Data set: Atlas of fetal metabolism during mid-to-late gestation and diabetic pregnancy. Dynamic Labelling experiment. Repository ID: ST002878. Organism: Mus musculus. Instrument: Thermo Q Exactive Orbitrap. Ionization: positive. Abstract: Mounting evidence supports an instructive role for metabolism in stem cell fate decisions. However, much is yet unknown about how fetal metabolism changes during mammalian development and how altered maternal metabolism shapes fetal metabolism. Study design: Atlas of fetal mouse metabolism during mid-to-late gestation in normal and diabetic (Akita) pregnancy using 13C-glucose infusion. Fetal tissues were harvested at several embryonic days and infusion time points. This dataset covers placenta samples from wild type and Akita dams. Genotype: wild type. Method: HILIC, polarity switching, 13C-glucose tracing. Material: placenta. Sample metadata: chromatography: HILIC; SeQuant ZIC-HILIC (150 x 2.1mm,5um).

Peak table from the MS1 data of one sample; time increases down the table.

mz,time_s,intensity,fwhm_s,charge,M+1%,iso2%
119.0855,759,7.6e3,120,-,-,-
188.1281,759,5.6e3,150,-,-,-
402.8752,759,5.2e3,92,-,-,-
129.1273,759,4.1e3,40,-,-,-
190.1314,763,6.3e4,20,-,-,-
211.1163,763,3.4e4,20,-,-,-
172.1078,763,2.8e4,20,-,-,-
396.9148,763,1.9e4,139,-,-,-
278.9022,763,1.3e4,149,-,-,-
233.0976,763,1.1e4,13,-,-,-
218.9358,763,8.6e3,146,-,-,-
126.1025,763,8.0e3,26,-,-,-
233.1237,763,6.8e3,20,-,-,-
280.9344,763,4.9e3,91,-,-,-
120.0808,763,4.7e3,156,-,-,-
212.1272,763,4.7e3,72,-,-,-
246.9211,763,4.6e3,120,-,-,-
234.1330,763,4.6e3,197,-,-,-
434.0372,763,4.1e3,142,-,-,-
236.9973,763,4.0e3,113,-,-,-
225.1228,763,3.7e3,137,-,-,-
119.0896,766,2.5e4,623,-,-,-
322.9093,766,9.2e3,153,-,-,-
395.9184,766,5.5e3,132,-,-,-
151.0500,766,5.3e3,106,-,-,-
136.0867,766,3.6e3,150,-,-,-
398.8494,766,3.2e3,58,-,-,-
198.9432,769,6.1e3,111,-,-,-
149.0595,769,5.3e3,195,-,-,-
276.9198,769,3.8e3,48,-,-,-
152.0704,773,3.6e3,58,-,-,-
206.0666,776,2.7e3,51,-,-,-
252.1624,779,4.0e4,20,2,26,-
212.1083,779,1.4e4,92,-,-,-
112.1176,779,5.6e3,130,-,-,-
383.8751,779,4.0e3,107,-,-,-
155.1176,779,2.9e3,20,-,-,-
130.1225,779,2.8e3,93,-,-,-
445.1632,783,4.2e3,113,-,-,-
171.1202,783,3.3e3,137,-,-,-
87.0557,783,3.1e3,124,-,-,-
81.0452,783,2.6e3,83,-,-,-
261.1204,786,1.3e4,103,-,-,-
400.8859,786,8.0e3,126,-,-,-
102.1280,786,2.7e3,20,-,-,-
304.8985,790,1.8e4,153,-,-,-
399.1432,790,5.3e3,95,-,-,-
234.0888,790,3.5e3,97,-,-,-
318.9378,793,2.1e4,142,1,19,-
202.0681,793,8.8e3,177,-,-,-
280.9826,793,6.4e3,110,-,-,-
421.1719,793,5.5e3,160,-,-,-
309.1646,793,4.7e3,76,-,-,-
212.0620,793,3.6e3,31,-,-,-
171.1007,793,3.4e3,24,-,-,-
193.0944,796,7.3e4,110,-,-,-
313.9823,796,8.6e3,139,-,-,-
252.0481,796,7.8e3,127,-,-,-
124.1120,796,4.9e3,210,-,-,-
157.0857,796,4.6e3,169,-,-,-
545.9962,796,4.4e3,110,-,-,-
454.8683,796,4.2e3,107,-,-,-
103.1232,796,3.6e3,48,-,-,-
390.9627,796,3.4e3,48,-,-,-
118.0820,796,3.1e3,97,-,-,-
149.1322,796,2.8e3,27,-,-,-
95.0607,800,7.7e4,120,-,-,-
209.0684,800,2.1e4,93,-,-,-
293.9333,800,9.3e3,136,-,-,-
147.0801,800,6.9e3,133,-,-,-
158.1034,800,6.4e3,20,-,-,-
151.0864,800,3.2e3,45,-,-,-
414.8758,800,3.1e3,93,-,-,-
83.0860,800,2.8e3,59,-,-,-
295.9719,803,4.9e3,93,-,-,-
118.0686,803,3.6e3,86,-,-,-
438.8829,803,3.4e3,97,-,-,-
103.0949,803,2.5e3,34,-,-,-
311.9440,807,2.2e4,126,-,-,-
364.8647,807,4.7e3,107,-,-,-
353.9195,807,3.1e3,80,-,-,-
278.2016,807,2.9e3,66,-,-,-
233.9670,810,2.5e4,143,-,-,-
391.9593,810,1.1e4,135,-,-,-
256.9830,810,9.4e3,149,-,-,-
251.0537,810,7.6e3,117,-,-,-
335.9437,810,4.1e3,103,-,-,-
79.0241,810,3.7e3,97,-,-,-
158.0961,810,3.0e3,89,-,-,-
199.0960,810,2.5e3,34,-,-,-
365.1037,810,2.4e3,14,-,-,-
231.1335,813,3.1e3,72,-,-,-
124.0869,813,2.8e3,44,-,-,-
166.1223,813,2.1e3,31,-,-,-
256.2626,817,3.8e3,153,-,-,-
346.9808,817,3.3e3,86,-,-,-
236.0811,817,3.2e3,66,-,-,-
85.0652,817,2.6e3,31,-,-,-
198.0006,820,1.9e4,153,-,-,-
382.8754,820,1.5e4,153,-,-,-
257.9670,820,1.3e4,139,-,-,-
334.9101,820,6.6e3,143,-,-,-
474.8914,820,4.1e3,82,-,-,-
397.9145,820,3.7e3,75,-,-,-
394.8757,820,3.3e3,86,-,-,-
111.0919,820,3.0e3,49,-,-,-
120.0476,820,2.8e3,14,-,-,-
375.9361,824,1.2e4,127,-,-,-
274.9933,824,8.9e3,153,-,-,-
300.9278,824,8.6e3,139,-,-,-
338.9068,824,6.6e3,120,-,-,-
194.0979,824,6.6e3,106,-,-,-
338.8686,824,4.4e3,127,-,-,-
496.8682,824,3.9e3,100,-,-,-
515.9853,824,3.8e3,107,-,-,-
251.9775,824,3.6e3,73,-,-,-
108.0446,824,3.1e3,80,-,-,-
368.8939,824,3.0e3,73,-,-,-
274.9311,824,2.9e3,59,-,-,-
378.8993,827,1.1e4,133,1,28,-
277.9567,827,4.7e3,93,-,-,-
312.9434,827,3.8e3,89,-,-,-
412.8876,827,3.4e3,52,-,-,-
300.1941,827,3.3e3,80,-,-,-
710.2174,827,3.2e3,41,-,-,-
224.1273,827,2.9e3,66,-,-,-
138.0911,827,2.8e3,31,-,-,-
155.1176,827,2.6e3,45,-,-,-
634.8286,827,2.6e3,35,-,-,-
165.0907,827,2.5e3,87,-,-,-
299.9310,827,2.4e3,35,-,-,-
104.0820,831,4.6e3,14,-,-,-
89.0713,831,3.9e3,173,-,-,-
370.2323,831,3.7e3,153,-,-,-
203.0523,831,3.4e3,93,-,-,-
101.0793,831,3.4e3,59,-,-,-
102.1280,831,2.8e3,59,-,-,-
390.8760,834,5.9e3,117,-,-,-
279.1005,834,2.6e3,90,-,-,-
149.1322,834,2.5e3,21,-,-,-
170.0809,838,2.4e3,24,-,-,-
250.9935,841,4.1e3,113,-,-,-
352.9203,845,2.2e4,133,-,-,-
468.8527,845,3.1e3,28,-,-,-
152.1067,845,3.1e3,87,-,-,-
197.1278,845,2.9e3,28,-,-,-
184.1327,845,2.3e3,21,-,-,-
452.8791,849,1.5e4,123,-,-,-
212.0810,849,1.1e4,95,-,-,-
335.1564,849,5.0e3,93,-,-,-
99.0807,849,3.2e3,87,-,-,-
264.1585,849,2.6e3,32,-,-,-
227.2002,849,2.4e3,21,-,-,-
100.0759,852,4.1e4,14,-,-,-
351.9363,852,1.7e4,126,-,-,-
112.0759,852,6.2e3,247,-,-,-
256.9329,852,6.0e3,153,-,-,-
334.9598,852,3.2e3,93,-,-,-
169.1333,852,2.6e3,51,-,-,-
103.1232,852,2.4e3,21,-,-,-
212.1053,855,2.5e4,57,-,-,-
274.9433,855,2.5e4,130,-,-,-
174.0006,855,1.3e4,153,-,-,-
297.9593,855,1.1e4,127,-,-,-
197.0167,855,1.1e4,166,-,-,-
375.9017,855,6.4e3,94,-,-,-
219.9825,855,5.9e3,126,-,-,-
212.1120,855,5.4e3,38,-,-,-
303.9023,855,5.3e3,123,-,-,-
542.8141,855,2.6e3,28,-,-,-
244.1901,855,2.3e3,21,-,-,-
273.9592,859,8.0e3,110,-,-,-
116.0819,859,5.4e3,21,-,-,-
202.8854,859,2.7e3,28,-,-,-
215.0764,862,6.6e3,229,-,-,-
231.1335,862,3.6e3,57,-,-,-
556.8519,862,3.5e3,83,-,-,-
120.1019,866,8.2e4,60,-,-,-
374.9022,866,3.8e4,127,-,-,-
244.9320,866,1.5e4,143,-,-,-
438.8402,866,1.4e4,76,1,27,-
242.9066,866,7.9e3,140,-,-,-
140.9588,866,7.6e3,143,-,-,-
160.9011,866,5.9e3,143,-,-,-
376.8989,866,4.4e3,35,-,-,-
144.1381,866,4.3e3,160,-,-,-
186.1850,866,3.1e3,93,-,-,-
143.0394,869,4.5e4,212,-,-,-
196.9667,869,8.7e3,89,-,-,-
300.8840,869,7.8e3,120,-,-,-
404.8573,869,6.7e3,124,-,-,-
326.8803,869,5.0e3,124,-,-,-
243.9358,869,4.6e3,130,-,-,-
265.9176,869,3.8e3,37,-,-,-
322.8658,869,3.7e3,17,-,-,-
73.0653,869,3.5e3,95,-,-,-
228.0059,869,3.0e3,107,-,-,-
240.1701,869,2.8e3,59,-,-,-
113.1155,873,9.4e4,40,-,-,-
164.9297,873,3.9e4,182,-,-,-
422.8642,873,8.5e3,48,-,-,-
378.8736,873,8.3e3,34,-,-,-
360.8630,873,8.3e3,38,-,-,-
344.8910,873,8.0e3,117,-,-,-
400.8555,873,7.6e3,37,-,-,-
460.8214,873,6.4e3,52,-,-,-
444.8469,873,6.0e3,77,-,-,-
240.9178,873,5.8e3,55,-,-,-
118.0685,873,3.6e3,27,-,-,-
177.1271,873,3.6e3,133,-,-,-
297.9249,873,3.1e3,28,-,-,-
115.1231,876,7.7e3,51,-,-,-
366.8716,876,7.2e3,54,-,-,-
128.9581,876,5.5e3,24,-,-,-
264.8885,876,3.9e3,58,-,-,-
544.8028,876,3.6e3,20,-,-,-
382.8450,876,2.8e3,27,-,-,-
152.0704,876,2.8e3,62,-,-,-
186.9116,880,3.0e4,53,-,-,-
296.9252,880,2.9e4,55,-,-,-
266.9139,880,1.6e4,40,-,-,-
362.8967,880,9.9e3,50,-,-,-
119.0855,880,7.4e3,181,-,-,-
110.0966,880,6.9e3,81,-,-,-
292.8752,880,5.7e3,43,-,-,-
204.9223,880,3.9e3,33,-,-,-
244.1324,880,2.4e3,59,-,-,-
226.9039,883,2.6e4,53,-,-,-
332.8676,883,1.2e4,53,-,-,-
202.9332,883,1.1e4,53,-,-,-
317.9961,883,8.9e3,57,-,-,-
141.1383,883,8.6e3,47,-,-,-
300.8965,883,8.4e3,50,-,-,-
212.0773,883,6.6e3,74,-,-,-
488.8093,883,4.9e3,26,-,-,-
466.8276,883,4.8e3,27,-,-,-
164.9202,883,4.7e3,153,-,-,-
288.8959,883,4.7e3,36,-,-,-
306.9066,883,4.5e3,17,-,-,-
168.1380,883,3.0e3,34,-,-,-
129.1385,883,2.8e3,34,-,-,-
89.1077,886,9.0e4,133,-,-,-
104.0708,886,6.5e4,115,-,-,-
218.9483,886,1.7e4,60,-,-,-
266.8962,886,1.6e4,46,-,-,-
357.9886,886,1.2e4,50,-,-,-
402.0147,886,6.4e3,46,-,-,-
472.8344,886,5.8e3,40,-,-,-
422.8378,886,5.6e3,43,-,-,-
388.8506,886,5.5e3,43,-,-,-
507.9785,886,5.0e3,43,-,-,-
578.7992,886,4.3e3,39,-,-,-
572.7914,886,3.9e3,23,-,-,-
278.2015,886,3.0e3,16,-,-,-
242.8778,886,3.0e3,30,-,-,-
398.8390,890,7.7e3,46,-,-,-
322.8784,890,6.1e3,43,-,-,-
550.8105,890,4.5e3,46,-,-,-
529.9237,890,4.3e3,36,-,-,-
126.1025,890,3.1e3,43,-,-,-
102.1280,890,3.0e3,26,-,-,-
362.0221,893,1.0e4,57,-,-,-
423.9600,893,8.0e3,46,-,-,-
573.9495,893,5.1e3,43,-,-,-
460.8392,893,3.7e3,36,-,-,-
528.8013,893,3.6e3,26,-,-,-
99.0443,893,3.4e3,96,-,-,-
151.0863,893,3.1e3,54,-,-,-
168.1016,893,2.6e3,61,-,-,-
146.1649,896,1.3e4,712,-,-,-
73.0847,896,9.8e3,160,-,-,-
467.9861,896,5.6e3,43,-,-,-
393.4429,896,5.4e3,30,-,-,-
494.8144,896,4.7e3,39,-,-,-
212.1129,896,4.6e3,33,-,-,-
334.8731,896,3.9e3,36,-,-,-
545.8063,896,3.6e3,20,-,-,-
124.0968,896,3.5e3,72,-,-,-
162.9531,899,5.0e3,60,-,-,-
354.2092,899,3.8e3,113,-,-,-
600.7797,899,3.7e3,29,-,-,-
262.9120,903,5.1e3,33,-,-,-
445.1184,903,4.4e3,160,-,-,-
351.4515,903,4.0e3,23,-,-,-
197.1281,903,3.1e3,30,-,-,-
183.1378,903,3.1e3,33,-,-,-
616.7803,903,2.7e3,20,-,-,-
290.8833,906,3.7e4,46,-,-,-
250.8911,906,3.5e4,53,-,-,-
396.8475,906,1.8e4,46,-,-,-
184.9195,906,1.1e4,60,-,-,-
608.7747,906,6.7e3,43,-,-,-
500.8222,906,4.8e3,29,-,-,-
284.9197,906,3.9e3,36,-,-,-
551.9680,906,3.3e3,33,-,-,-
88.0761,909,9.6e4,440,-,-,-
356.8549,909,2.5e4,46,-,-,-
240.9299,909,7.8e3,43,-,-,-
378.9042,909,6.2e3,53,-,-,-
404.4336,909,6.1e3,33,-,-,-
272.9143,909,5.4e3,49,-,-,-
482.8211,909,5.2e3,39,-,-,-
478.8379,909,4.4e3,26,-,-,-
524.8181,909,2.8e3,29,-,-,-
202.9455,909,2.7e3,23,-,-,-
462.8188,912,1.4e4,43,-,-,-
568.7829,912,1.1e4,43,-,-,-
674.7463,912,7.1e3,33,-,-,-
352.8988,912,6.3e3,36,-,-,-
412.8686,912,4.5e3,39,-,-,-
78.9562,912,4.3e3,153,-,-,-
546.8015,912,4.2e3,33,-,-,-
282.2783,912,3.3e3,30,-,-,-
716.7310,912,3.0e3,26,-,-,-
100.0759,916,4.3e4,74,-,-,-
286.9274,916,1.4e4,57,-,-,-
549.8048,916,5.9e3,26,-,-,-
418.8709,916,5.3e3,23,-,-,-
446.4245,916,4.3e3,26,-,-,-
169.1332,916,3.3e3,17,-,-,-
484.8407,919,6.3e3,46,-,-,-
584.8020,919,5.6e3,39,-,-,-
454.8320,919,4.3e3,29,-,-,-
316.9042,919,4.1e3,49,-,-,-
435.8541,922,3.3e4,27,-,-,-
519.8378,922,2.8e4,24,-,-,-
413.8588,922,1.7e4,30,-,-,-
539.8454,922,1.0e4,24,-,-,-
466.8549,922,8.4e3,27,-,-,-
875.7725,922,5.2e3,17,-,-,-
168.1380,922,3.4e3,27,-,-,-
200.1279,922,3.0e3,49,-,-,-
95.0607,926,7.8e4,219,-,-,-
541.8180,926,4.8e4,24,-,-,-
90.0917,926,3.9e4,614,-,-,-
466.8409,926,3.1e4,24,-,-,-
405.1983,926,2.8e4,174,1,22,-
656.8005,926,2.7e4,24,-,-,-
561.8274,926,2.3e4,27,-,-,-
393.8631,926,1.9e4,24,-,-,-
634.8186,926,1.6e4,24,-,-,-
687.8006,926,1.6e4,24,-,-,-
625.7996,926,1.6e4,24,-,-,-
855.7645,926,1.5e4,21,-,-,-
751.7727,926,1.4e4,21,-,-,-
793.7643,926,1.4e4,17,-,-,-
954.6829,926,1.2e4,30,-,-,-
837.7284,926,1.1e4,21,-,-,-
572.8014,926,1.0e4,21,-,-,-
910.7201,926,8.6e3,21,-,-,-
665.8186,926,8.5e3,20,-,-,-
497.8542,926,8.2e3,24,-,-,-
731.7654,926,7.4e3,13,-,-,-
822.7390,926,7.2e3,20,-,-,-
884.7913,926,6.4e3,30,-,-,-
612.8370,926,5.2e3,17,-,-,-
128.0818,926,4.7e3,226,-,-,-
614.8093,929,7.6e4,27,1,7,-
636.7911,929,7.2e4,30,-,-,-
508.8455,929,6.2e4,30,-,-,-
166.9746,929,6.1e4,17,-,-,-
676.8094,929,4.8e4,24,-,-,-
698.7911,929,4.7e4,30,-,-,-
764.7368,929,4.5e4,27,-,-,-
720.7732,929,4.2e4,30,1,11,-
486.8631,929,4.2e4,24,-,-,-
605.7913,929,3.6e4,24,-,-,-
804.7562,929,3.6e4,24,-,-,-
140.9712,929,3.6e4,67,-,-,-
782.7736,929,3.3e4,24,-,-,-
583.8093,929,2.7e4,24,-,-,-
654.8276,929,2.7e4,30,-,-,-
603.8183,929,2.4e4,24,-,-,-
826.7376,929,2.4e4,27,-,-,-
252.0245,929,2.3e4,17,-,-,-
906.7746,929,2.0e4,24,-,-,-
645.8096,929,1.9e4,24,-,-,-
760.7915,929,1.8e4,27,-,-,-
822.7906,929,1.7e4,24,-,-,-
625.7837,929,1.6e4,24,-,-,-
844.7738,929,1.6e4,21,-,-,-
234.9048,929,1.6e4,17,-,-,-
729.7914,929,1.5e4,21,-,-,-
194.1145,929,1.5e4,21,-,-,-
477.8455,929,1.5e4,30,-,-,-
128.9370,929,1.4e4,14,-,-,-
866.7565,929,1.4e4,21,-,-,-
623.8275,929,1.4e4,21,-,-,-
815.7469,929,1.4e4,21,-,-,-
711.7537,929,1.3e4,21,-,-,-
813.7727,929,1.3e4,21,-,-,-
848.7182,929,1.3e4,21,-,-,-
689.7723,929,1.3e4,21,-,-,-
897.7555,929,1.3e4,17,-,-,-
718.7999,929,1.1e4,17,-,-,-
802.7815,929,1.1e4,21,-,-,-
773.7540,929,1.1e4,21,-,-,-
888.7374,929,1.1e4,21,-,-,-
932.7006,929,1.0e4,27,-,-,-
791.7911,929,1.0e4,14,-,-,-
